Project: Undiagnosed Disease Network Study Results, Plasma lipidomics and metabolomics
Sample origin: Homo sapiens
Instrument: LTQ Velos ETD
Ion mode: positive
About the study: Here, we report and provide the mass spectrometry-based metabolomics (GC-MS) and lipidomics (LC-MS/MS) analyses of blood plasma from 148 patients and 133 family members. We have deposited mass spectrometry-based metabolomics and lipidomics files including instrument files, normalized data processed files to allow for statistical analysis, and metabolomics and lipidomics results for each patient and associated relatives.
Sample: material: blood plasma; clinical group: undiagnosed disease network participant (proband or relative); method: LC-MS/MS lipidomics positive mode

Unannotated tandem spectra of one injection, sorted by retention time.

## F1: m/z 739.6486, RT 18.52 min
<mz>183.9658 184.9517 722.6110 185.9487 710.6420 599.5359 721.5045 520.4273</mz>
<ab>100 24 13 9 8 3 2 1</ab>

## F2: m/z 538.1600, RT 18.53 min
<mz>283.0484 417.0346 281.0511 149.0448 301.0589 299.0616 282.0517 300.0618 147.0657 151.0417 346.9737 343.0156 328.9633 221.0844 361.0265 223.0656 416.0386 415.0384</mz>
<ab>100 91 88 78 69 57 39 25 25 23 21 21 19 15 15 15 15 11</ab>

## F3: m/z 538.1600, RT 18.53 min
<mz>521.0490 505.0435 283.0230 281.0549 282.0523 298.9799 301.1080 519.4361 503.9270 300.2757 521.9529</mz>
<ab>100 40 12 8 6 2 2 2 2 1 1</ab>

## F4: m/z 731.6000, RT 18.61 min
<mz>183.9972 681.9868 184.9778 713.4653 185.9780 682.9517 237.1242 238.0170</mz>
<ab>100 50 34 18 13 8 4 2</ab>

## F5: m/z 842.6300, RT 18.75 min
<mz>804.4731 784.4752 783.3881 805.4839 657.5294 183.9968 824.6753 659.4691 745.4127 655.4609 528.3887 701.0259 605.3577 526.2677 656.5990 237.7946 513.4929 632.8763</mz>
<ab>100 81 43 26 9 8 6 5 4 4 3 3 3 3 2 2 2 2</ab>

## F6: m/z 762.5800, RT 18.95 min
<mz>184.0732 186.0776 185.0768 187.0812 124.9998 188.0818 127.0038 98.9839 104.1068</mz>
<ab>100 48 44 11 4 2 1 1 1</ab>

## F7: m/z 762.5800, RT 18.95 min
<mz>184.0308 186.0715 185.0383 187.0441 188.0120 498.2720 499.3528</mz>
<ab>100 59 52 14 3 2 1</ab>

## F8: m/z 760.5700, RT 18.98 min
<mz>183.9898 184.9779 185.9914 497.3664</mz>
<ab>100 32 11 2</ab>

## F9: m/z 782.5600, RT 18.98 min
<mz>184.0731 146.9816 599.4920 598.4872 577.5109 723.4855 576.5065 782.5589 124.9995 597.4817 722.4781 147.9852 148.9858</mz>
<ab>100 16 13 6 6 5 3 3 3 2 2 2 1</ab>

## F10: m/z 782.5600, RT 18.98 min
<mz>723.4818 722.4144 184.0843 599.5225 598.5412 597.5655 724.4184</mz>
<ab>100 30 22 18 5 3 2</ab>

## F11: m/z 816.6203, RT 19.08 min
<mz>758.5377 631.5088 675.5418 757.8004 183.9426 799.6631 415.3166 633.5468 505.4420 485.4690 371.2298</mz>
<ab>100 32 11 8 5 3 2 2 1 1 1</ab>

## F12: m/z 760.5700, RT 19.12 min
<mz>184.0384 185.0272 186.0136 497.4191 503.3068</mz>
<ab>100 29 11 1 1</ab>

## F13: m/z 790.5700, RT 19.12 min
<mz>184.0175 605.5150 649.5412 662.5156 550.2874 502.3060 650.5818 504.3256 478.2914 731.4617 503.3488 601.4607 480.3478 575.5112 490.3542 761.1384 479.3417 185.0143</mz>
<ab>100 65 26 16 14 11 8 8 7 5 3 3 2 2 1 1 1 1</ab>

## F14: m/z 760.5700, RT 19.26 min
<mz>184.0062 185.0097 185.9921 701.5421 497.3854</mz>
<ab>100 30 11 2 1</ab>

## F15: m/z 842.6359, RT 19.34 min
<mz>784.6160 783.4423 657.5670 659.5183 502.3256 776.4828 760.4266 824.6121 780.6873 385.4449 568.5942 833.8002 683.3807 830.5075 504.3415 474.1465 822.6709 775.5067</mz>
<ab>100 89 22 16 6 6 3 3 3 2 2 2 2 2 2 1 1 1</ab>

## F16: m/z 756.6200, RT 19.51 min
<mz>184.0733 185.0769 186.0777 756.6229 187.0813 124.9996</mz>
<ab>100 32 25 6 3 2</ab>

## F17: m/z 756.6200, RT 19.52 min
<mz>184.0192 184.9958 186.0142 632.5511 187.0970 484.4412 601.5739 713.4831</mz>
<ab>100 38 28 7 4 2 1 1</ab>

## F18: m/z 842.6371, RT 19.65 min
<mz>784.5643 783.5057 782.6150 184.0399 659.4570 657.5303 550.5721 824.7252 791.4907 458.4022 658.4496 800.6886 553.4700 701.7372 775.7530 750.6009 673.6692 785.5081</mz>
<ab>100 89 13 8 8 7 3 3 2 2 2 2 1 1 1 1 1 1</ab>

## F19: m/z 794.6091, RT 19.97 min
<mz>735.3903 184.0001 611.4388</mz>
<ab>100 60 21</ab>

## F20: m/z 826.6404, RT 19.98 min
<mz>184.0730 167.9791 639.0402 224.2106 172.0927 557.7017 792.7869 487.7229 204.9179 703.6721 204.9416 560.8326 488.3229 172.8684 356.2608</mz>
<ab>100 10 8 8 8 8 8 8 7 7 7 7 7 7 6</ab>

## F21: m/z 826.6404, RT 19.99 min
<mz>767.2713 603.6327 794.6141 768.5635 457.2533 462.4014 184.0477 739.4480 643.3804 783.7020 464.3523 520.3884 809.1987 786.5557 702.6804 765.5911 463.3367 792.0319</mz>
<ab>100 38 33 29 18 16 16 14 14 13 13 13 11 11 10 9 9 9</ab>

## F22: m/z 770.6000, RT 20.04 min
<mz>184.0105 185.0260 186.0127 646.5784</mz>
<ab>100 25 11 1</ab>

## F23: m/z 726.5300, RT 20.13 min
<mz>365.2231 364.2360 366.2104 362.2468 708.4896 361.2356 363.2651 707.5212 390.2155 267.3127 266.2750 585.5341 706.7621 203.1274 269.2008</mz>
<ab>100 81 44 33 27 20 17 11 5 3 2 2 2 1 1</ab>

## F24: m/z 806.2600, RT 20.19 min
<mz>237.0795 238.0800 239.0758 184.0733 311.0982 163.0606 623.5031 223.0636 146.9818 313.0955 207.0685 312.1003 185.0767 224.0642 601.5190</mz>
<ab>100 27 27 15 6 3 3 3 3 2 2 1 1 1 1</ab>

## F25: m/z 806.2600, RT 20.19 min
<mz>757.0078 237.0155 747.4112 239.0433 755.1959 238.0174 623.5195 535.1517 184.0423 311.0693 461.1014 504.8569</mz>
<ab>100 13 12 4 3 3 3 3 2 1 1 1</ab>

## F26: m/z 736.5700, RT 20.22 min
<mz>184.0733 185.0769 186.0777 124.9998</mz>
<ab>100 26 10 3</ab>

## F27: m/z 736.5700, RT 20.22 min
<mz>184.0034 185.0122 186.0096</mz>
<ab>100 27 12</ab>

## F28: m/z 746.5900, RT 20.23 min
<mz>183.9534 703.3600 184.9640 605.3608 186.0071 623.3928 386.1433 481.1963</mz>
<ab>100 60 27 11 8 5 4 2</ab>

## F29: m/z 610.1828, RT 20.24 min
<mz>355.0702 221.0845 281.0514 285.0099 400.9848 149.0449 299.0619 415.0371 266.9991 239.0952 147.0657 418.9957 344.9773 489.0561 326.9661 225.0433 167.0558 341.0179</mz>
<ab>100 31 20 20 15 14 12 12 12 9 5 4 4 3 3 2 1 1</ab>

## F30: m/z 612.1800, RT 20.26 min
<mz>357.0676 355.0700 356.0705 221.0844 149.0448 402.9827 285.0098 281.0511 417.0353 287.0068 283.0486 239.0953 223.0806 299.0620 222.0847 266.9988 286.0099 268.9961</mz>
<ab>100 66 42 38 21 20 19 17 14 13 13 13 13 12 11 10 9 9</ab>

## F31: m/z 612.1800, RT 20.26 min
<mz>357.0305 355.0271 356.0450 579.0186 373.0618 221.1091 283.0331 594.9436 281.0232 371.1517 282.0390 222.0641 372.1438 223.0645 266.9186 491.0880 416.9643</mz>
<ab>100 57 40 7 5 4 4 4 3 2 2 2 2 2 2 1 1</ab>

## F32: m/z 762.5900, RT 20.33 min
<mz>184.0194 185.0270 186.0257 497.4067 505.4139</mz>
<ab>100 34 11 1 1</ab>

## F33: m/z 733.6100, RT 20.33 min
<mz>184.0732 185.0769 186.0776 124.9997</mz>
<ab>100 26 12 3</ab>

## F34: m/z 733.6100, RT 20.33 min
<mz>184.0372 185.0310 715.6185 185.9676 609.4920 587.5398 610.6178</mz>
<ab>100 27 14 9 5 3 2</ab>

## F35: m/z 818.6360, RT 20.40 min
<mz>760.5650 184.0620 759.5392 758.5040 677.5325 478.4135 526.4477 690.5385 414.1833 675.8399 552.3401 635.6147 802.4810 560.1862 506.3948 706.3259</mz>
<ab>100 16 15 4 3 3 2 2 2 2 1 1 1 1 1 1</ab>

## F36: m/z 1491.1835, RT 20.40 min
<mz>943.5513 760.5312 731.5341 774.5334 745.6002 713.5509 1432.0360 914.6555 863.5986 884.6482</mz>
<ab>100 80 54 9 3 2 2 2 1 1</ab>

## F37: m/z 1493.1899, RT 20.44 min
<mz>944.5564 761.4966 945.5216 732.5133 760.4977 943.5452 762.4802 731.5396 733.4961 775.5769 776.6184 746.6083 774.5759 715.6188 730.8058 745.7451 1434.0730 915.5444</mz>
<ab>100 93 76 59 57 54 50 33 28 7 7 5 4 4 4 3 3 2</ab>

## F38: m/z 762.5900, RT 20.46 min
<mz>183.9804 184.9999 186.0137 498.2904</mz>
<ab>100 26 11 1</ab>

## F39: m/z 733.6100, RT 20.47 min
<mz>184.0732 185.0769 186.0777 124.9995</mz>
<ab>100 25 11 2</ab>

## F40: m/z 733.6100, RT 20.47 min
<mz>184.0313 185.0116 715.5280 185.9922 609.5330</mz>
<ab>100 28 19 12 2</ab>

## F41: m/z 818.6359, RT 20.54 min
<mz>760.4357 759.3860 184.1053 633.5936 552.2365 677.4971 689.9367 526.2188 676.0291 761.0475 505.3497 676.8927 478.2029 580.6853 788.5758 742.7036 313.7671 635.4596</mz>
<ab>100 34 33 33 6 6 5 3 2 2 2 2 2 2 1 1 1 1</ab>

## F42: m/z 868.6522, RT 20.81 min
<mz>810.5718 808.5966 502.3146 809.6089 584.3749 506.3653 683.5895 464.3685 588.2455 603.5648 507.2358 503.1862 685.6267 832.4952 833.5561 820.6477 850.1510 763.8739</mz>
<ab>100 84 66 53 27 24 13 10 9 9 7 6 5 5 5 4 3 3</ab>

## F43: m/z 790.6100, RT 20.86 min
<mz>184.0733 186.0777 185.0770 187.0815 124.9997 188.0831</mz>
<ab>100 41 41 9 4 1</ab>

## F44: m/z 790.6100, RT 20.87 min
<mz>183.9804 185.9761 184.9821 186.9654 506.3536 188.0305 527.3032 528.4109</mz>
<ab>100 47 45 9 2 2 1 1</ab>

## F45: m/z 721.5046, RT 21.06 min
<mz>184.1507 661.6172 596.5424 663.6127 580.6274 685.6591 703.6579 621.6976 281.0519 413.6691 535.5849 597.6024 660.6813 623.7203 538.5656 356.1064 185.1851 678.3560</mz>
<ab>100 63 39 36 35 34 27 26 25 24 20 17 12 9 9 9 6 6</ab>

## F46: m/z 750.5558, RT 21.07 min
<mz>184.0732 146.9818 626.5189 387.2890 604.5403 185.0766 625.5213 361.2733 551.3215 390.2777 603.5442 186.0792 122.9984 143.9877 260.7526</mz>
<ab>100 74 36 22 22 20 14 12 10 7 6 6 4 4 4</ab>

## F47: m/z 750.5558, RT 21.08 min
<mz>626.4929 625.4722 364.2210 390.2432 184.0572 387.2767 663.5341 732.5359 392.2679 361.3116 609.6208 706.5782 604.5896 707.5889 496.3442 185.1112 603.4196 359.2454</mz>
<ab>100 48 24 19 11 8 6 6 6 5 4 3 3 3 2 2 2 1</ab>

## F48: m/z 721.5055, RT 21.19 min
<mz>184.0733 185.0769 186.0776 124.9992 604.5328 536.2391 551.2759 246.0806 162.9903 403.0813 187.8902 367.0289</mz>
<ab>100 27 15 2 2 1 1 1 1 1 1 1</ab>

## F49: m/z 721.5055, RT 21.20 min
<mz>184.0781 185.1221 186.0715 597.5139 575.5928 480.3205 589.3321 703.2794 481.4541 596.4956 479.2782 661.4521 679.6371 580.3757 180.8879 280.2698 208.9312 255.2028</mz>
<ab>100 33 19 17 9 6 5 5 4 4 3 3 3 2 2 2 2 2</ab>

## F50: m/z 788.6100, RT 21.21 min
<mz>183.9637 184.9620 185.9843 504.1470 745.4105 525.3021</mz>
<ab>100 22 6 4 2 1</ab>

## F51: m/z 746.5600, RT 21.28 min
<mz>605.5502 184.0396 604.5569 185.0559 728.6137 603.5339 727.6572 606.2897 186.1352 505.3412 504.4359</mz>
<ab>100 97 16 14 11 9 2 2 1 1 1</ab>

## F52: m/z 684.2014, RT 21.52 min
<mz>341.0179 355.0703 359.0288 221.0845 429.0887 149.0449 225.0430 281.0513 400.9846 285.0099 239.0953 299.0618 207.0324 266.9992 147.0657 475.0035 223.0639 418.9956</mz>
<ab>100 69 69 46 41 28 27 20 17 17 13 12 10 9 9 8 7 5</ab>

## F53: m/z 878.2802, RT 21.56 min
<mz>829.1740 237.0856 828.2309 607.1229 311.1027 355.0666 533.1807 371.2029 207.0390 385.1279</mz>
<ab>100 21 12 7 4 2 2 2 2 1</ab>

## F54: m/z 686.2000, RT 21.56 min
<mz>343.0154 341.0174 221.0844 361.0261 359.0287 357.0671 149.0447 355.0703 342.0179 225.0429 431.0875 360.0286 356.0700 223.0795 285.0094 402.9824 147.0655 281.0515</mz>
<ab>100 91 65 63 63 55 55 46 46 43 39 30 29 23 23 23 20 19</ab>

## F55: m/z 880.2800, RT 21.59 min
<mz>237.0793 238.0798 239.0759 163.0603 223.0636 311.0984 312.0988 207.0686 313.0953 225.0435 207.0333 281.0510 221.0847 299.0591</mz>
<ab>100 25 20 5 5 4 2 2 2 2 1 1 1 1</ab>

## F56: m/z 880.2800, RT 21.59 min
<mz>831.1996 830.4844 237.0877 238.0930 829.4809 609.1970 239.1643 311.1617 608.2280 313.2386 607.2015</mz>
<ab>100 16 13 5 5 4 4 2 2 1 1</ab>

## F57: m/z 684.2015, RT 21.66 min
<mz>341.0176 359.0285 355.0700 221.0843 149.0448 429.0884 225.0429 285.0095 281.0512 400.9843 239.0949 299.0613 207.0324 266.9988 147.0656 223.0640 475.0034 324.9867</mz>
<ab>100 68 61 44 29 27 26 19 19 16 13 13 11 10 10 6 6 4</ab>

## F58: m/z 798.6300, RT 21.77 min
<mz>183.9716 184.9774 185.9247 755.4457 780.6760</mz>
<ab>100 18 4 2 1</ab>

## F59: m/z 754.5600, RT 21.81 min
<mz>393.2098 392.2206 394.1901 736.4752 362.2032 361.1945 363.1993 735.5756 613.4650 295.2314 294.2778 418.3973</mz>
<ab>100 68 52 28 27 16 15 5 3 2 2 1</ab>

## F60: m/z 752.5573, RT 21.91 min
<mz>392.2000 361.1843 734.4490 611.4484 294.2418 484.1844</mz>
<ab>100 26 12 3 2 1</ab>

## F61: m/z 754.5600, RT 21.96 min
<mz>393.2845 392.3045 394.2713 736.5400 362.2825 613.5433 363.2800 361.2628 695.4565 390.2799 295.3034 294.2885 735.7280 416.3327 612.5614 630.6683 364.0896</mz>
<ab>100 64 57 27 25 23 16 15 3 2 2 2 1 1 1 1 1</ab>

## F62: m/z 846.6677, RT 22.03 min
<mz>788.4984 661.6297 787.5432 817.0137 184.0245 684.7428 810.5463 829.7899 660.9678 789.2874 663.5812 781.6489 828.5991</mz>
<ab>100 17 11 4 4 2 2 2 2 1 1 1 1</ab>

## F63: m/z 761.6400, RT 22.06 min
<mz>184.0292 185.0198 743.7083 186.0077 742.5987</mz>
<ab>100 31 21 13 1</ab>

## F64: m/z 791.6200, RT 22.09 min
<mz>184.0732 185.0768 186.0776 124.9997 187.0811 98.9838</mz>
<ab>100 31 20 4 2 1</ab>

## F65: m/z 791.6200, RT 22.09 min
<mz>183.9802 184.9789 185.9726 762.1143 187.0818 732.5290 602.6516 576.5430 526.3855 525.4318</mz>
<ab>100 31 23 10 3 2 2 1 1 1</ab>

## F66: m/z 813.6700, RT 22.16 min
<mz>184.0409 185.0007 795.6373 753.5195 754.4958 794.6269 186.0373 629.5809 752.4937 630.5927 628.6748</mz>
<ab>100 23 20 10 7 7 5 2 2 1 1</ab>

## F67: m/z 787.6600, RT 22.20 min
<mz>183.9638 769.5250 184.9268 185.9794 656.1661</mz>
<ab>100 22 20 8 1</ab>

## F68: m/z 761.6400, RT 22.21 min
<mz>184.0437 185.0314 743.6025 186.1064 615.4570 637.5737</mz>
<ab>100 33 18 11 2 2</ab>

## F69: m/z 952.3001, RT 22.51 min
<mz>903.0800 236.9567 902.1648 681.0285 607.0055 310.9816 354.9323 384.9743 533.0395 370.9638 459.0961 428.9643</mz>
<ab>100 20 12 9 4 3 1 1 1 1 1 1</ab>

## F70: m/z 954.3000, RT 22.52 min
<mz>237.0795 238.0800 239.0759 223.0640 311.0987 163.0605 207.0688 312.0995 221.0837 313.0959 281.0515 225.0451 149.0447 207.0307</mz>
<ab>100 23 19 6 5 4 4 2 2 2 1 1 1 1</ab>

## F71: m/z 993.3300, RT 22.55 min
<mz>975.3186 976.9023 976.1796 908.7100 934.6691 933.6760 745.6821 957.6130 811.6935 860.6124 863.5999 962.9319 807.8686 809.8157 879.6269 442.4872 591.1462 810.7466</mz>
<ab>100 56 47 32 28 22 16 15 14 13 13 13 13 12 12 11 11 11</ab>

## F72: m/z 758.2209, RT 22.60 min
<mz>281.0515 341.0181 299.0621 415.0374 149.0450 221.0847 359.0290 355.0704 225.0431 147.0658 184.0736 429.0890 239.0954 344.9769 285.0101 326.9663 207.0325 475.0033</mz>
<ab>100 71 61 57 56 47 46 45 26 19 18 18 15 14 11 11 10 8</ab>

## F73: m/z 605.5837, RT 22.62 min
<mz>588.4907 570.5291 299.2536 346.3295 569.5195 345.3433 300.2856 589.0966 586.9487</mz>
<ab>100 90 77 71 6 4 3 1 1</ab>

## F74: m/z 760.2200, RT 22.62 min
<mz>184.0733 281.0511 149.0448 299.0620 417.0348 221.0843 341.0175 283.0482 355.0703 415.0366 282.0518 343.0155 359.0283 357.0677 361.0257 301.0591 416.0375 431.0860</mz>
<ab>100 53 38 29 29 28 23 23 22 21 20 18 18 18 15 14 14 14</ab>
